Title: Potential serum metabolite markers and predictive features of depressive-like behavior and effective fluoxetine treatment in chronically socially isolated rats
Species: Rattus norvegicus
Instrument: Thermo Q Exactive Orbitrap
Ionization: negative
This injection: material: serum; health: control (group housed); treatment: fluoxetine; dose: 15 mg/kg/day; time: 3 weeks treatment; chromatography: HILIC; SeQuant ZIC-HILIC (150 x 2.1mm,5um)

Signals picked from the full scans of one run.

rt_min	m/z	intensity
6.78	291.0893	5.6e4
6.78	256.0674	5.2e4
6.78	194.9610	4.1e4
6.78	187.8618	3.7e4
6.78	89.0064	2.3e4
6.78	141.8691	1.8e4
6.83	129.0570	3.1e5
6.83	203.0375	2.0e5
6.83	326.0880	1.3e5
6.83	193.0723	1.2e5
6.83	182.9975	1.0e5
6.83	804.5901	6.9e4
6.83	138.0319	5.0e4
6.83	302.0338	4.8e4
6.83	175.0619	4.4e4
6.83	115.0220	3.4e4
6.83	136.8928	2.2e4
6.83	233.0476	2.1e4
6.83	307.0841	2.1e4
6.83	94.0053	1.6e4
6.83	376.1426	1.5e4
6.83	165.0314	1.2e4
6.83	263.0577	1.1e4
6.89	750.5444	5.3e5
6.89	748.5290	4.7e5
6.89	266.0702	4.6e5
6.89	92.0351	4.0e5
6.89	140.9875	3.9e5
6.89	181.0375	3.7e5
6.89	445.0775	2.2e5
6.89	746.5131	2.1e5
6.89	75.0089	2.0e5
6.89	778.5757	1.9e5
6.89	341.1199	1.9e5
6.89	774.5443	1.9e5
6.89	151.0621	1.4e5
6.89	197.0672	1.2e5
6.89	776.5605	1.0e5
6.89	162.0418	5.7e4
6.89	806.6074	3.8e4
6.89	238.0758	3.8e4
6.89	314.1012	3.7e4
6.89	98.0257	1.5e4
6.94	179.0027	3.0e5
6.94	722.5135	2.6e5
6.94	158.0832	1.7e5
6.94	338.0880	1.2e5
6.94	293.1756	6.8e4
6.94	234.1348	6.5e4
6.94	394.1537	4.3e4
6.94	369.0821	3.5e4
6.94	392.1385	2.3e4
6.94	98.3977	2.2e4
6.94	149.0253	1.3e4
6.94	236.1056	1.0e4
7.00	213.9765	3.1e5
7.00	883.5343	2.1e5
7.00	764.5239	1.1e5
7.00	762.5085	7.6e4
7.00	780.5885	5.3e4
7.00	98.5098	3.9e4
7.00	254.0725	3.6e4
7.00	284.1382	3.4e4
7.00	794.5695	3.0e4
7.00	89.0380	2.2e4
7.00	160.0449	1.0e4
7.00	159.1037	8.6e3
7.06	738.5084	2.9e5
7.06	740.5227	1.9e5
7.06	871.5343	1.3e5
7.06	752.5571	1.0e5
7.06	89.0025	7.9e4
7.06	95.2835	5.0e4
7.06	265.0929	4.3e4
7.06	881.5193	3.5e4
7.06	165.0202	3.3e4
7.06	299.0770	2.9e4
7.06	700.5288	2.4e4
7.06	808.6213	2.1e4
7.06	98.9078	1.6e4
7.06	138.8614	1.5e4
7.11	276.0544	7.2e4
7.11	483.2726	6.8e4
7.11	507.2723	6.7e4
7.11	242.0146	4.8e4
7.11	268.9970	4.1e4
7.11	124.0085	3.3e4
7.11	201.0233	1.9e4
7.17	714.5086	3.7e5
7.17	263.0230	2.9e5
7.17	847.5352	6.7e4
7.17	246.1096	5.5e4
7.17	728.5597	4.2e4
7.17	756.5918	2.3e4
7.17	171.9478	1.5e4
7.17	718.5347	1.3e4
7.17	147.0674	1.3e4
7.17	153.0204	1.2e4
7.17	145.0882	1.0e4
7.22	264.0546	4.0e5
